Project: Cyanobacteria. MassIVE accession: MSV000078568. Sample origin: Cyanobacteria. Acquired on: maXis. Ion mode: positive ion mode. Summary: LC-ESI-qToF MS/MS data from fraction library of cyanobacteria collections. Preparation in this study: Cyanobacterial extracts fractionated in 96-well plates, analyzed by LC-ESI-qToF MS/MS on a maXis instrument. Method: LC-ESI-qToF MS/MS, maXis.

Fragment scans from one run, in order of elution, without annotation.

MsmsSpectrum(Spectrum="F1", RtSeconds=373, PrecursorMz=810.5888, mass_to_charge=[793.5226, 787.8830, 784.8749, 767.5975, 699.3368, 634.4948, 607.8061, 584.2665, 419.1874, 335.2617, 291.2412, 247.2011, 175.1550, 118.8411], intensity=[700, 750, 783, 684, 684, 950, 667, 650, 684, 700, 783, 717, 1000, 733])

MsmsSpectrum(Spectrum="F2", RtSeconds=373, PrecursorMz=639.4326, mass_to_charge=[599.8443, 554.2991, 512.1514, 498.8732, 304.0060, 301.1673, 295.9712, 277.1412, 271.1539, 259.1255, 216.0997, 171.0663, 147.0877, 141.0563], intensity=[675, 1000, 651, 603, 603, 603, 566, 542, 566, 614, 651, 554, 651, 627])

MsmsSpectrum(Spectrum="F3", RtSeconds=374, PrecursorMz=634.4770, mass_to_charge=[623.7970, 463.7744, 389.0663, 375.2014, 328.1898, 265.1626, 248.1939, 247.2089, 233.0836, 201.0990, 165.0716, 158.9642, 131.0687, 105.0674], intensity=[692, 754, 646, 908, 769, 692, 615, 677, 1000, 738, 785, 846, 615, 631])

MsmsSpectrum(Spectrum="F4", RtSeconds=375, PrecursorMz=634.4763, mass_to_charge=[624.0507, 617.4217, 596.4519, 437.2245, 411.2995, 374.1729, 248.2284, 248.2034, 227.9530, 221.1373, 171.0545, 133.0310, 122.0694, 121.0644], intensity=[473, 1000, 656, 516, 484, 462, 580, 462, 505, 495, 462, 538, 451, 591])

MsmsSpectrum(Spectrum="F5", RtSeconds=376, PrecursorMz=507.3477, mass_to_charge=[505.3964, 484.1810, 459.1830, 440.3054, 433.7443, 397.2508, 369.2005, 363.1036, 243.1292, 232.1458, 200.9581, 144.9642, 105.0715, 70.0371], intensity=[1000, 762, 841, 825, 968, 762, 778, 809, 921, 825, 730, 809, 746, 952])

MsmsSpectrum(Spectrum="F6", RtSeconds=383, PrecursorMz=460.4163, mass_to_charge=[419.1716, 415.1718, 379.1560, 337.1616, 336.1620, 306.1791, 244.9694, 243.9786, 242.9775, 219.0963, 215.0896, 185.0146, 143.0263, 134.0928], intensity=[434, 487, 388, 520, 381, 362, 513, 513, 710, 1000, 362, 355, 507, 678])

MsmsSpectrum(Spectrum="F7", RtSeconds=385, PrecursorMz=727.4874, mass_to_charge=[725.4446, 706.5029, 613.3641, 612.3608, 533.5920, 515.3032, 478.2998, 419.1755, 327.9198, 298.9200, 295.0478, 234.1097, 226.9460, 131.0803], intensity=[1000, 85, 205, 571, 108, 83, 122, 83, 127, 75, 77, 214, 83, 77])

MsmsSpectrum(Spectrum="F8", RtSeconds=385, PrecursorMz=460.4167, mass_to_charge=[458.3432, 441.3226, 419.1826, 391.2446, 377.2028, 376.7184, 337.1622, 315.1823, 244.9686, 242.9748, 219.0959, 206.9969, 171.0615, 134.0967], intensity=[300, 370, 268, 280, 409, 226, 518, 226, 331, 381, 1000, 607, 307, 350])

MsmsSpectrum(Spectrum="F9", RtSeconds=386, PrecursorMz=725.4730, mass_to_charge=[722.4958, 705.4820, 617.3574, 614.3618, 613.3668, 612.3613, 611.8364, 568.3859, 515.3175, 447.2566, 348.2041, 288.1573, 234.1104, 133.0930], intensity=[73, 86, 62, 109, 349, 1000, 72, 70, 83, 86, 64, 110, 90, 61])

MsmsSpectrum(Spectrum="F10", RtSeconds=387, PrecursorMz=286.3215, mass_to_charge=[284.3378, 284.2943, 284.1657, 260.9775, 241.1773, 233.0747, 231.8246, 205.1923, 189.1904, 151.0020, 149.0178, 137.1343, 133.0953, 113.0576], intensity=[301, 342, 1000, 255, 235, 260, 265, 301, 260, 281, 235, 224, 224, 245])

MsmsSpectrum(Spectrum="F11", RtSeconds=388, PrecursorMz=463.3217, mass_to_charge=[461.4024, 460.3992, 377.1937, 337.1633, 244.9692, 243.9763, 220.1043, 219.0949, 215.0884, 186.0857, 181.0001, 179.0042, 156.0738, 134.0986], intensity=[582, 1000, 116, 74, 65, 50, 55, 254, 67, 53, 61, 52, 50, 49])

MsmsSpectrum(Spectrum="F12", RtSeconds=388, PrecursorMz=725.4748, mass_to_charge=[709.1606, 625.4023, 614.3645, 613.3636, 612.3616, 515.3029, 499.2798, 401.2331, 385.1805, 347.1972, 288.1550, 246.9635, 234.1096, 230.1096], intensity=[70, 97, 157, 558, 1000, 100, 100, 111, 86, 123, 151, 71, 89, 69])

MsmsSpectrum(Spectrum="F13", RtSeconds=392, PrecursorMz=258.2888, mass_to_charge=[256.2935, 241.1466, 240.1384, 217.1441, 214.9210, 191.1693, 187.0259, 182.8553, 179.0405, 175.0103, 174.9024, 151.0437, 117.0688, 109.0686], intensity=[1000, 685, 781, 781, 726, 644, 753, 658, 685, 644, 753, 753, 658, 795])

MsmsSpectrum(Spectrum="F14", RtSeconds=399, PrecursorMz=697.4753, mass_to_charge=[695.9368, 663.7149, 650.2582, 643.2736, 629.0432, 594.3404, 383.1814, 382.2743, 315.1767, 273.1572, 272.8711, 271.0922, 262.9233, 127.0379], intensity=[642, 702, 582, 836, 612, 671, 597, 1000, 627, 746, 686, 657, 657, 836])

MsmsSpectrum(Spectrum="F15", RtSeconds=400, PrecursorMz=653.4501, mass_to_charge=[651.4653, 650.4540, 650.3902, 478.1353, 461.7373, 457.3345, 385.1742, 338.2313, 337.1269, 337.0969, 304.1280, 229.0845, 130.0842, 130.0411], intensity=[746, 667, 698, 858, 715, 698, 635, 683, 635, 635, 667, 667, 858, 1000])

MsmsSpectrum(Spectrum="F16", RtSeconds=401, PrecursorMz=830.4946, mass_to_charge=[827.4969, 826.4991, 786.9798, 750.7483, 735.4171, 714.3992, 693.3669, 685.3981, 584.0319, 495.9359, 441.8525, 292.8984, 226.9629, 133.9855], intensity=[678, 666, 552, 517, 483, 1000, 529, 552, 529, 494, 506, 540, 644, 655])

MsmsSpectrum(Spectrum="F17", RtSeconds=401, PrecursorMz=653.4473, mass_to_charge=[650.5072, 650.4412, 594.2388, 594.0884, 554.9868, 542.8590, 541.8254, 495.2844, 492.1759, 311.2250, 277.1154, 275.1410, 231.1012, 140.0232], intensity=[919, 898, 898, 857, 898, 939, 898, 898, 837, 857, 878, 898, 1000, 857])

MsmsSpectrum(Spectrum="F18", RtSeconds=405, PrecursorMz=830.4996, mass_to_charge=[827.9692, 731.3969, 713.3900, 709.3519, 708.3677, 685.3944, 652.3347, 646.3489, 560.8612, 543.3782, 470.2289, 453.2093, 452.2165, 226.9456], intensity=[514, 936, 451, 507, 866, 612, 662, 627, 430, 500, 521, 732, 1000, 451])

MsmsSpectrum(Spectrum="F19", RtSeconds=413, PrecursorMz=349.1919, mass_to_charge=[328.2116, 325.1038, 309.1985, 300.6876, 287.1329, 273.1650, 270.3143, 265.0215, 251.2131, 243.2122, 235.1148, 199.0582, 162.0910, 152.0235], intensity=[800, 954, 600, 861, 708, 769, 1000, 723, 892, 662, 631, 815, 631, 708])

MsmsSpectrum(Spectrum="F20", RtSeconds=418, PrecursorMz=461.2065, mass_to_charge=[419.1145, 413.2234, 406.9445, 400.1559, 363.2820, 358.1228, 357.1213, 356.1172, 351.2562, 347.2691, 339.1982, 320.1852, 227.1607, 128.1101], intensity=[93, 89, 106, 91, 108, 154, 264, 1000, 110, 87, 86, 89, 93, 101])

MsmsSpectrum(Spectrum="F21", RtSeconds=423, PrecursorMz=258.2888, mass_to_charge=[254.8444, 240.2714, 239.2373, 233.2085, 232.8257, 228.8977, 227.1637, 224.2038, 207.1726, 192.9709, 179.1043, 155.1386, 150.9605, 124.0055], intensity=[672, 781, 734, 750, 797, 672, 844, 687, 703, 1000, 703, 734, 734, 672])

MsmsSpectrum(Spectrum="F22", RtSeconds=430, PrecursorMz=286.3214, mass_to_charge=[284.3318, 284.2898, 273.2194, 273.1372, 268.3057, 258.0696, 245.1777, 227.9922, 205.1838, 175.0365, 160.1333, 149.1329, 141.1651, 119.0821], intensity=[1000, 122, 120, 125, 149, 166, 125, 117, 114, 141, 130, 158, 136, 136])

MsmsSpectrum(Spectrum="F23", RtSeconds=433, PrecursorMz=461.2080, mass_to_charge=[459.3006, 441.3799, 358.1211, 357.1203, 356.1174, 355.6603, 340.1364, 339.1339, 259.1421, 234.1305, 209.1024, 163.1114, 143.0328, 136.1226], intensity=[75, 75, 94, 405, 1000, 80, 123, 300, 78, 83, 68, 72, 74, 72])

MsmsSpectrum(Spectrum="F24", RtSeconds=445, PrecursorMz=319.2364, mass_to_charge=[317.2076, 308.7372, 275.2062, 246.2262, 239.1790, 238.1183, 231.0679, 190.9411, 175.1105, 159.1126, 139.1391, 123.1163, 114.9937, 105.0696], intensity=[706, 554, 1000, 630, 543, 489, 576, 489, 576, 489, 543, 522, 489, 532])

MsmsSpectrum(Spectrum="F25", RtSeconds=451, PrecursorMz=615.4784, mass_to_charge=[595.3495, 527.2894, 374.2271, 344.2382, 341.1763, 335.2109, 321.2254, 320.2756, 320.2271, 319.2240, 301.9866, 301.1399, 288.9250, 167.0979], intensity=[69, 52, 59, 61, 56, 52, 54, 59, 416, 1000, 51, 107, 57, 52])

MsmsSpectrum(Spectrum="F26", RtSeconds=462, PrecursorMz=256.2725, mass_to_charge=[254.2383, 238.1369, 226.2171, 214.8950, 213.1568, 179.1339, 174.1533, 172.8792, 147.1171, 145.1371, 123.1186, 116.1105, 111.0795, 102.0927], intensity=[696, 986, 637, 681, 609, 623, 594, 580, 580, 1000, 609, 652, 609, 724])

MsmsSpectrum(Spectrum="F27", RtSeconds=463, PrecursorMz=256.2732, mass_to_charge=[233.9327, 213.1248, 211.0930, 201.8679, 195.1386, 172.9787, 149.1299, 146.1074, 138.1362, 138.0591, 133.1002, 127.1457, 126.0910], intensity=[803, 771, 656, 607, 574, 672, 656, 1000, 984, 656, 853, 672, 607])

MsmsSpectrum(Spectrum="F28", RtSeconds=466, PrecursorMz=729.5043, mass_to_charge=[727.4626, 726.4611, 723.3730, 692.3829, 618.4049, 617.3992, 616.3989, 588.3018, 546.0453, 510.8816, 446.2188, 445.2398, 288.9225, 251.1413], intensity=[463, 354, 297, 297, 337, 394, 1000, 286, 297, 286, 280, 348, 308, 269])

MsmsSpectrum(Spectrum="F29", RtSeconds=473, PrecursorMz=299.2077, mass_to_charge=[283.1632, 257.0795, 251.2006, 251.1344, 240.0197, 239.2249, 238.2236, 235.0081, 214.9121, 200.1765, 181.0914, 136.1220, 109.1018, 99.0445], intensity=[511, 542, 777, 542, 521, 542, 734, 574, 532, 532, 638, 628, 1000, 542])

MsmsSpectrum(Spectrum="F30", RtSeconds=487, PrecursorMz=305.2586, mass_to_charge=[299.1956, 287.2360, 269.2323, 263.2010, 259.2110, 221.1511, 205.1969, 195.1580, 189.1265, 177.1198, 167.1019, 147.1169, 133.1064, 121.1033], intensity=[460, 643, 865, 421, 476, 1000, 690, 436, 944, 484, 667, 658, 428, 714])

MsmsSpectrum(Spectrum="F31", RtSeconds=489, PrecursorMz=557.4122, mass_to_charge=[527.3784, 526.3668, 525.3724, 518.2529, 506.7820, 497.3712, 495.3517, 487.1948, 412.3220, 327.1600, 301.1851, 288.9268, 220.0967, 134.0477], intensity=[353, 294, 1000, 194, 198, 306, 233, 209, 233, 209, 213, 263, 492, 198])

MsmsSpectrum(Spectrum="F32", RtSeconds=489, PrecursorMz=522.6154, mass_to_charge=[519.4814, 494.3858, 484.3611, 472.9362, 465.6715, 412.1805, 411.1670, 386.2027, 325.2226, 313.1554, 276.1586, 270.3131, 191.1006, 154.0598], intensity=[727, 782, 818, 800, 873, 782, 891, 909, 836, 727, 927, 800, 764, 1000])

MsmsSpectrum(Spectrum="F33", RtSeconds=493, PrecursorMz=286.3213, mass_to_charge=[284.3339, 284.2932, 271.1838, 262.2396, 244.2298, 243.2278, 243.1534, 226.2198, 220.9289, 208.2168, 176.9323, 161.1196, 148.1761, 141.1629], intensity=[450, 1000, 540, 380, 680, 620, 520, 420, 370, 390, 370, 430, 360, 360])

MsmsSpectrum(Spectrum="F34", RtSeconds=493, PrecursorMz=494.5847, mass_to_charge=[492.4626, 490.6579, 463.1880, 429.2172, 428.2133, 409.4415, 407.1734, 334.1407, 288.9208, 256.8978, 256.8404, 233.1903, 211.0551, 158.9595], intensity=[532, 772, 974, 760, 544, 570, 532, 557, 1000, 696, 506, 506, 684, 506])

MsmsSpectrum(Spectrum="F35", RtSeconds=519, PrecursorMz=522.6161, mass_to_charge=[520.5784, 520.4619, 498.9988, 493.1787, 492.2113, 481.1954, 395.3932, 348.2604, 301.2232, 277.1485, 275.0552, 272.7069, 243.1660, 122.9243], intensity=[1000, 636, 651, 682, 682, 833, 803, 803, 667, 667, 667, 757, 712, 742])

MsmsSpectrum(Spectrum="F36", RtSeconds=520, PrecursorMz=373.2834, mass_to_charge=[371.2533, 371.1581, 357.0170, 354.3752, 342.2185, 240.1097, 226.9752, 165.0798, 157.1059, 153.0070, 148.1110, 144.0937, 134.1032, 117.8347], intensity=[378, 1000, 378, 408, 408, 439, 408, 449, 428, 428, 378, 449, 561, 592])

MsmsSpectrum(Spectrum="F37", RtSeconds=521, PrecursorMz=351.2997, mass_to_charge=[349.1815, 348.3005, 331.1105, 318.1627, 315.2019, 313.1453, 299.1477, 274.8674, 273.1510, 220.9353, 216.9305, 185.8931, 171.1364, 169.1136], intensity=[1000, 587, 600, 638, 638, 525, 775, 587, 575, 587, 812, 575, 625, 563])

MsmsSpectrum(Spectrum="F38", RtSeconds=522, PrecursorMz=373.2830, mass_to_charge=[371.2041, 371.1570, 362.7898, 360.8818, 342.2332, 339.1145, 338.3051, 270.2740, 265.0806, 245.0568, 220.9382, 195.1304, 187.1188, 134.0940], intensity=[741, 914, 707, 655, 845, 776, 931, 793, 793, 810, 1000, 741, 638, 758])

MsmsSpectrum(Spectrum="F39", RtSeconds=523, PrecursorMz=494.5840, mass_to_charge=[475.3807, 463.2743, 451.2014, 433.4427, 433.1941, 373.2235, 336.3274, 331.1175, 288.9642, 270.3128, 226.9538, 168.0747, 163.1090, 143.0896], intensity=[906, 687, 672, 609, 625, 687, 625, 860, 797, 641, 1000, 703, 766, 844])

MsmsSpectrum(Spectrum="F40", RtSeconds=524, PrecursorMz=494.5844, mass_to_charge=[491.4434, 467.5333, 451.1422, 447.4552, 415.7969, 313.2014, 301.2164, 288.9202, 283.1779, 254.1399, 250.0604, 242.2886, 166.9696, 121.1041], intensity=[662, 1000, 617, 588, 588, 706, 603, 647, 750, 765, 662, 573, 603, 662])

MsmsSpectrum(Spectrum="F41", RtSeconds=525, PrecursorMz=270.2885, mass_to_charge=[229.2143, 205.1955, 158.9603, 158.0501, 155.1066, 112.1160], intensity=[891, 636, 818, 655, 1000, 691])

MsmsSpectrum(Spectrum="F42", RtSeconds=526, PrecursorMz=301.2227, mass_to_charge=[299.3538, 295.1881, 283.1910, 278.2726, 276.2644, 259.2617, 258.2552, 257.2453, 241.2610, 240.2346, 177.1680, 145.1250, 128.9630, 109.1019], intensity=[540, 897, 517, 506, 529, 586, 1000, 874, 897, 678, 529, 667, 529, 529])

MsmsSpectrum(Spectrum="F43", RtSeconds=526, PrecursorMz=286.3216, mass_to_charge=[284.3275, 284.2930, 218.1042, 202.0006, 137.0925], intensity=[273, 1000, 383, 320, 289])

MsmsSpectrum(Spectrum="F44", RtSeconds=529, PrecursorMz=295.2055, mass_to_charge=[275.2561, 257.2465, 257.1943, 256.2144, 239.2710, 239.2327, 219.2164, 208.7828, 169.0510, 160.1311, 158.9632, 139.1446, 137.1307, 109.0997], intensity=[147, 1000, 99, 90, 91, 358, 95, 108, 90, 136, 91, 99, 95, 157])

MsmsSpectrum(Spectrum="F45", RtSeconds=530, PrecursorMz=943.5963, mass_to_charge=[941.4186, 940.6483, 814.4335, 813.4357, 773.4146, 729.3715, 672.3143, 657.3415, 587.5374, 574.2747, 553.2494, 363.0930, 333.2532, 244.0850], intensity=[289, 269, 839, 1000, 256, 314, 256, 298, 293, 231, 322, 364, 240, 211])

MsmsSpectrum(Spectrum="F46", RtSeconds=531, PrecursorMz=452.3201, mass_to_charge=[426.3325, 419.2567, 371.2145, 325.1719, 322.7468, 296.9582, 239.1447, 195.0603, 178.9444, 175.0918, 173.0803, 153.0927, 133.0930, 121.0644], intensity=[1000, 356, 347, 372, 397, 388, 388, 388, 380, 438, 388, 356, 463, 430])

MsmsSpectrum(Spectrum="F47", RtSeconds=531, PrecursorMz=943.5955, mass_to_charge=[941.6607, 925.5544, 814.4431, 813.4191, 729.3675, 657.3497, 652.3712, 591.2124, 519.2043, 477.1583, 430.9267, 418.3165, 365.2079, 257.0510], intensity=[145, 227, 264, 1000, 312, 205, 210, 188, 273, 165, 142, 134, 134, 145])

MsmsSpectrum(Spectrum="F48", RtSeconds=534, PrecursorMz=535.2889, mass_to_charge=[533.4569, 532.3171, 531.3831, 528.2498, 526.2892, 513.3170, 492.2108, 480.2656, 436.2559, 435.2477, 433.2002, 428.2454, 307.1200, 227.1967], intensity=[778, 644, 755, 544, 500, 578, 511, 622, 644, 1000, 867, 578, 689, 567])

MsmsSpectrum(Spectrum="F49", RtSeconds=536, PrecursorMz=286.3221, mass_to_charge=[284.2951, 268.2977, 266.2511, 266.1537, 243.1410, 220.9340, 206.1172, 204.1191, 187.1648, 154.1264, 151.0241, 149.1370, 136.1155, 124.8580], intensity=[1000, 42, 80, 49, 59, 88, 44, 42, 43, 43, 46, 50, 47, 45])

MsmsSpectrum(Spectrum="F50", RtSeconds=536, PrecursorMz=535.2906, mass_to_charge=[533.3359, 507.2722, 506.2362, 435.2500, 434.2455, 433.1970, 419.2164, 327.2175, 304.9128, 286.3142, 265.2551, 260.9456, 242.0901, 109.0977], intensity=[343, 1000, 299, 577, 292, 321, 307, 314, 314, 365, 350, 343, 299, 314])

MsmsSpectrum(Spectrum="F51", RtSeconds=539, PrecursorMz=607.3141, mass_to_charge=[605.4229, 555.8780, 551.2471, 536.2833, 535.2674, 534.2607, 533.2546, 339.2182, 328.2301, 327.2294, 321.2083, 230.9167, 211.0669, 190.8119], intensity=[234, 196, 211, 287, 574, 279, 758, 204, 309, 1000, 359, 181, 208, 177])

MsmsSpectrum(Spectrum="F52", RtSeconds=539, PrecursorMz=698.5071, mass_to_charge=[681.4753, 598.4379, 550.2336, 523.5220, 523.4484, 522.4451, 489.2002, 453.3217, 327.2231, 312.2933, 217.0358, 214.1487, 142.9396, 133.0886], intensity=[267, 279, 285, 273, 587, 1000, 302, 267, 349, 273, 279, 285, 279, 302])

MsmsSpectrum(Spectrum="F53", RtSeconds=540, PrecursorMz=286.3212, mass_to_charge=[284.2946, 266.2591, 248.2407, 220.9355, 163.1556, 155.9777, 155.0123, 148.9354, 130.9209, 123.0809, 122.0564, 102.1002, 63.0552, 46.0622], intensity=[1000, 51, 54, 51, 52, 50, 54, 52, 54, 63, 53, 64, 56, 65])

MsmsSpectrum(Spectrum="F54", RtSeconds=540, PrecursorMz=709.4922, mass_to_charge=[707.4625, 706.6132, 705.5124, 676.9108, 667.4632, 564.1384, 454.3602, 422.2006, 365.1357, 348.2862, 336.9114, 226.9509, 146.9408, 135.0034], intensity=[746, 520, 1000, 520, 533, 573, 587, 626, 587, 520, 547, 720, 533, 560])

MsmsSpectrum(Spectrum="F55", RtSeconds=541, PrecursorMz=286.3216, mass_to_charge=[284.2946, 268.2975, 265.2453, 261.1379, 207.2143, 200.1803, 179.1682, 169.1987, 165.1587, 154.1288, 149.1467, 139.1229, 125.1094, 78.9728], intensity=[1000, 62, 72, 70, 66, 64, 62, 73, 68, 60, 61, 61, 70, 60])

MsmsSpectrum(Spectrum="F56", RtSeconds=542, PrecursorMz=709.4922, mass_to_charge=[706.5077, 705.4561, 667.4327, 636.8838, 629.4521, 569.3734, 471.2581, 382.0678, 356.9222, 327.2246, 313.0918, 311.1545, 200.9638, 163.1062], intensity=[1000, 698, 711, 684, 684, 658, 605, 619, 711, 645, 658, 658, 684, 658])

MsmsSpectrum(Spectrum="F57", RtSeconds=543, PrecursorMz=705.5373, mass_to_charge=[702.4405, 641.2909, 633.5880, 566.8894, 494.5735, 438.1490, 432.9034, 392.8285, 362.9449, 328.2477, 323.3444, 227.9561, 226.9555, 167.0953], intensity=[641, 687, 781, 875, 875, 687, 750, 641, 781, 719, 922, 625, 1000, 953])

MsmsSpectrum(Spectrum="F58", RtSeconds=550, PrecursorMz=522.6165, mass_to_charge=[520.5790, 520.5021, 516.0755, 459.1618, 454.8138, 393.7956, 388.8484, 324.2576, 270.3135, 264.2285, 224.2007, 211.1186, 191.1885, 184.8946], intensity=[744, 524, 488, 500, 476, 561, 512, 476, 1000, 476, 524, 561, 549, 671])

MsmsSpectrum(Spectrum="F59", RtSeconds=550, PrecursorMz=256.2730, mass_to_charge=[238.2532, 231.0465, 225.2031, 217.9512, 217.8778, 215.1164, 197.1507, 157.8873, 149.1358, 148.0840, 122.8800, 97.0993, 96.0861, 80.9733], intensity=[678, 847, 695, 729, 610, 661, 661, 610, 1000, 881, 661, 661, 865, 780])

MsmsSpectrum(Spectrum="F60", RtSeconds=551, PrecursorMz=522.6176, mass_to_charge=[520.5776, 519.3287, 465.8259, 407.2175, 392.3516, 359.7289, 350.3131, 326.2749, 325.1722, 293.2047, 270.3159, 263.1298, 184.8873, 170.1137], intensity=[989, 573, 531, 500, 510, 458, 458, 479, 625, 490, 1000, 469, 677, 552])

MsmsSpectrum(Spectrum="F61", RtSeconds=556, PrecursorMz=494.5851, mass_to_charge=[492.3284, 492.2922, 463.2696, 451.0065, 449.1530, 424.2886, 355.9267, 329.0995, 311.2635, 271.3183, 243.2869, 226.9528, 181.0460, 164.9517], intensity=[648, 670, 627, 560, 560, 637, 670, 659, 615, 593, 550, 1000, 637, 538])

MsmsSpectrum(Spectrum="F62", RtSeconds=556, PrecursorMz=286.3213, mass_to_charge=[284.3276, 284.2867, 225.2122, 220.9301, 216.9682, 192.8681, 186.8817, 161.1146, 141.1653, 135.1190, 130.0774], intensity=[539, 895, 487, 1000, 684, 579, 592, 513, 500, 710, 671])

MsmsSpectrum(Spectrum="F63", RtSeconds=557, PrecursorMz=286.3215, mass_to_charge=[284.6999, 284.3523, 284.2892, 271.1607, 242.2386, 233.1902, 220.9407, 219.9006, 217.9130, 177.1599, 163.1367, 152.8836, 138.0986, 130.0841], intensity=[283, 283, 1000, 283, 241, 259, 494, 259, 229, 265, 283, 247, 331, 229])

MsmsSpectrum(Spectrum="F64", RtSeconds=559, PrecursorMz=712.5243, mass_to_charge=[710.3856, 709.9879, 709.4073, 708.4641, 592.8466, 537.4689, 536.4633, 411.1223, 302.8519, 296.1085, 294.9453, 270.2767, 259.1899, 226.9543], intensity=[94, 96, 96, 102, 94, 253, 1000, 104, 102, 96, 98, 100, 94, 147])

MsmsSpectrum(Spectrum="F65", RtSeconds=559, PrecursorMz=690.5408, mass_to_charge=[672.4965, 595.3497, 516.4897, 515.4819, 514.4814, 498.4763, 497.4774, 496.4713, 478.4661, 385.2380, 271.2788, 270.2788, 252.2713, 244.2304], intensity=[135, 79, 152, 502, 1000, 92, 117, 748, 212, 77, 120, 364, 261, 132])

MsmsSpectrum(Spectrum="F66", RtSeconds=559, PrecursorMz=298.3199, mass_to_charge=[263.1588, 257.2664, 256.2630, 214.9997, 184.8826, 165.1613, 117.8777, 109.1143], intensity=[68, 153, 1000, 63, 66, 57, 76, 69])

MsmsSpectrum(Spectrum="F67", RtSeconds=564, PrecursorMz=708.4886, mass_to_charge=[706.4603, 704.5559, 571.3172, 537.4650, 536.4614, 434.9016, 405.2358, 363.9384, 345.2247, 329.8832, 226.9506, 170.1007, 160.0024, 159.0271], intensity=[500, 285, 285, 374, 1000, 260, 279, 279, 260, 266, 456, 279, 405, 279])

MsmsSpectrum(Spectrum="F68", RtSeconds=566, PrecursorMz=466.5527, mass_to_charge=[464.4049, 463.3805, 447.8080, 432.2204, 429.2960, 427.1174, 400.8447, 390.0840, 332.8320, 284.0388, 265.9555, 262.9198, 250.2268, 183.0409], intensity=[1000, 603, 574, 809, 559, 721, 544, 721, 618, 691, 559, 647, 750, 633])

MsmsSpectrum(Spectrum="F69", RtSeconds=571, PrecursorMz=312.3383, mass_to_charge=[310.3118, 270.2830, 250.9041, 242.0558, 235.1361, 229.8983, 226.9415, 216.7862, 184.8818, 174.9891, 174.9364, 149.0591, 135.0402], intensity=[760, 704, 834, 908, 685, 778, 685, 815, 852, 1000, 648, 685, 722])

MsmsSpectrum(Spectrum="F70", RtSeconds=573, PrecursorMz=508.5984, mass_to_charge=[506.5712, 505.3350, 477.2822, 437.3536, 390.4023, 374.8971, 368.3978, 282.3195, 265.0831, 258.2739, 256.2657, 254.2803, 226.9525, 156.1366], intensity=[448, 270, 301, 295, 276, 307, 307, 288, 276, 282, 282, 258, 337, 1000])

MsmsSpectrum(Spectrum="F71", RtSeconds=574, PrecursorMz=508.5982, mass_to_charge=[445.2676, 441.3316, 439.1543, 389.8439, 371.1764, 324.1785, 284.2932, 270.3131, 260.8905, 256.3057, 256.2581, 254.2852, 226.9517, 156.1414], intensity=[681, 667, 594, 594, 594, 754, 827, 1000, 711, 956, 594, 667, 609, 797])

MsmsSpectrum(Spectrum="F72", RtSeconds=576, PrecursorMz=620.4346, mass_to_charge=[618.4342, 617.9481, 617.4232, 610.4092, 609.4164, 589.3622, 570.4370, 511.0733, 492.2057, 483.7692, 409.3161, 302.9139, 297.1673, 282.8926], intensity=[663, 1000, 703, 426, 525, 456, 416, 416, 436, 406, 446, 495, 436, 465])

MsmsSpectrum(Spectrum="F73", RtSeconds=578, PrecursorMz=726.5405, mass_to_charge=[724.4539, 723.4833, 686.4343, 591.4951, 551.4810, 550.4802, 466.4959, 456.8532, 423.3171, 336.9292, 303.1081, 231.1523, 226.9542, 158.9694], intensity=[417, 323, 323, 276, 765, 1000, 260, 354, 292, 375, 255, 250, 448, 370])

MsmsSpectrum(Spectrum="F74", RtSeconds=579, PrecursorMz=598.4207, mass_to_charge=[596.4190, 595.9166, 595.3868, 590.4549, 587.4218, 581.3791, 478.9664, 378.9037, 326.7926, 311.2555, 293.1807, 258.9623, 242.9329, 226.9536], intensity=[611, 708, 1000, 750, 666, 736, 611, 736, 597, 680, 653, 597, 736, 694])

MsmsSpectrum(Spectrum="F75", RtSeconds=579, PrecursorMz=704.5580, mass_to_charge=[686.5039, 645.4301, 530.4991, 529.5024, 528.4955, 511.4870, 510.4864, 492.4915, 430.9140, 270.2791, 259.2410, 252.2686, 226.9517, 209.9606], intensity=[125, 107, 183, 454, 1000, 251, 707, 127, 229, 288, 114, 216, 179, 98])

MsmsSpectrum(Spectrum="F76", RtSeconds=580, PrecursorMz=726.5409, mass_to_charge=[723.5618, 717.4415, 635.4879, 592.4873, 552.4854, 551.4807, 550.4769, 542.9184, 537.2711, 404.9145, 362.9366, 251.0144, 226.9545, 147.0829], intensity=[117, 80, 70, 84, 105, 583, 1000, 71, 80, 70, 68, 68, 127, 76])

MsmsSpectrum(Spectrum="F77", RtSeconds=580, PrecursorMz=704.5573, mass_to_charge=[530.5072, 529.5013, 528.4965, 512.4952, 511.4933, 510.4864, 492.4739, 430.9100, 270.2794, 258.2409, 253.2708, 252.2691, 240.2637, 226.9517], intensity=[109, 478, 1000, 101, 143, 638, 123, 80, 505, 242, 87, 184, 130, 86])

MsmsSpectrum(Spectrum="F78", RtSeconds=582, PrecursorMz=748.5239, mass_to_charge=[744.4854, 731.4735, 714.3212, 701.5228, 683.4341, 632.3611, 576.3896, 322.7791, 226.9549, 226.1328, 221.0027, 160.9864, 158.9643, 142.9441], intensity=[872, 570, 616, 593, 593, 616, 640, 558, 988, 616, 1000, 663, 930, 721])

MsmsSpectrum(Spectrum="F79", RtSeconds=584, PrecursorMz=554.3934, mass_to_charge=[552.8862, 552.4016, 552.3713, 551.8823, 551.6258, 551.3558, 543.3611, 492.5533, 445.3141, 358.2656, 352.9067, 310.2036, 300.8497, 188.1066], intensity=[464, 864, 384, 1000, 456, 384, 640, 808, 384, 472, 392, 416, 392, 472])

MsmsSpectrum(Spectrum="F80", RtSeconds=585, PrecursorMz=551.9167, mass_to_charge=[549.5092, 543.8880, 543.3843, 527.9795, 508.5302, 483.2530, 474.2999, 443.9669, 417.2299, 311.3509, 268.3072, 254.1394, 253.2138, 161.1220], intensity=[679, 667, 1000, 568, 790, 593, 543, 691, 617, 667, 642, 704, 580, 679])

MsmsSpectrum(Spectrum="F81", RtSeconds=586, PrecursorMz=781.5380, mass_to_charge=[665.3824, 639.3701, 609.3644, 581.3332, 568.3148, 567.3138, 511.2543, 496.2945, 495.2958, 358.1573, 357.1543, 329.1269, 315.1062, 226.9483], intensity=[87, 123, 138, 112, 265, 1000, 121, 150, 382, 87, 186, 103, 279, 90])

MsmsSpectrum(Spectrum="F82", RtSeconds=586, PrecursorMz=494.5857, mass_to_charge=[492.5531, 492.3028, 470.2082, 469.8242, 451.0057, 385.2522, 342.8766, 308.2262, 284.7903, 242.2941, 226.9524, 213.0574, 135.0401, 57.9402], intensity=[886, 600, 614, 900, 671, 700, 600, 586, 586, 586, 1000, 657, 586, 715])

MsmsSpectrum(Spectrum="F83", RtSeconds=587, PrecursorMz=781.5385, mass_to_charge=[763.4908, 665.3864, 609.3589, 569.3197, 568.3167, 567.3148, 511.2535, 496.2930, 495.2931, 457.2029, 429.1736, 357.1546, 315.1047, 185.0424], intensity=[77, 61, 87, 72, 329, 1000, 94, 86, 398, 56, 94, 212, 170, 115])

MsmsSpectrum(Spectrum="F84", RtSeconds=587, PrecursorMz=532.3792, mass_to_charge=[530.5286, 530.3721, 529.8148, 529.3836, 525.2939, 521.8858, 465.2187, 395.2328, 392.2409, 362.9366, 329.2372, 308.8102, 233.1810, 147.0950], intensity=[1000, 193, 185, 316, 200, 182, 306, 193, 204, 200, 353, 193, 207, 193])

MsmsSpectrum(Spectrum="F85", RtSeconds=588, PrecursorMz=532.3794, mass_to_charge=[530.5236, 530.3826, 521.8604, 521.3679, 514.8688, 466.2208, 465.2201, 392.2212, 358.1262, 342.1696, 329.2522, 210.1147, 188.0997, 166.0883], intensity=[1000, 414, 345, 234, 192, 238, 245, 207, 199, 192, 192, 241, 180, 176])

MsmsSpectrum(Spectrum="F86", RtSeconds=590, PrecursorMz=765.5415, mass_to_charge=[763.4993, 683.9495, 609.4937, 522.6018, 512.2879, 511.2870, 496.2957, 495.2912, 430.9043, 288.9265, 270.1719, 235.2064, 226.9542, 123.0852], intensity=[894, 162, 165, 211, 271, 591, 412, 1000, 234, 251, 182, 198, 221, 175])

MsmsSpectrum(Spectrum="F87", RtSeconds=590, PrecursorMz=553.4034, mass_to_charge=[551.8956, 551.6279, 551.3615, 550.6248, 543.3870, 508.5078, 492.5551, 474.4604, 417.2381, 389.0744, 387.1415, 350.6930, 344.1716, 141.9157], intensity=[516, 822, 653, 1000, 411, 428, 597, 452, 734, 436, 395, 428, 395, 444])

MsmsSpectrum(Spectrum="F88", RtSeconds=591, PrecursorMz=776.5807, mass_to_charge=[763.5000, 651.3629, 568.3223, 567.3128, 511.2511, 495.2944, 477.3142, 371.1648, 357.1527, 315.1021, 311.2575, 309.2427, 185.0390, 137.1343], intensity=[118, 183, 158, 1000, 195, 397, 118, 118, 264, 147, 166, 109, 140, 113])

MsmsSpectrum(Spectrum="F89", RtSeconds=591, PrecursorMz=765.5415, mass_to_charge=[763.4925, 512.2896, 511.2882, 496.2924, 495.2904, 362.9242, 350.2460, 291.1941, 288.9333, 243.0881, 226.9519, 149.1393, 145.0961, 123.1161], intensity=[1000, 116, 594, 138, 669, 196, 114, 126, 135, 126, 193, 138, 116, 121])

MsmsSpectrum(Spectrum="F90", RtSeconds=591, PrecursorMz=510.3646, mass_to_charge=[508.5764, 507.3251, 492.5541, 469.3935, 373.2037, 284.2934, 282.3168, 270.3137, 258.2791, 254.2886, 199.1229], intensity=[1000, 61, 32, 31, 32, 48, 122, 57, 48, 60, 33])

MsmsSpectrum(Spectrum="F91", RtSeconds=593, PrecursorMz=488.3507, mass_to_charge=[486.4999, 486.3563, 486.3111, 485.3181, 442.9565, 437.2242, 423.3127, 356.9142, 336.7718, 287.1495, 281.9059, 249.9716, 225.1043, 158.9642], intensity=[605, 1000, 572, 528, 462, 528, 473, 516, 506, 495, 462, 516, 550, 670])
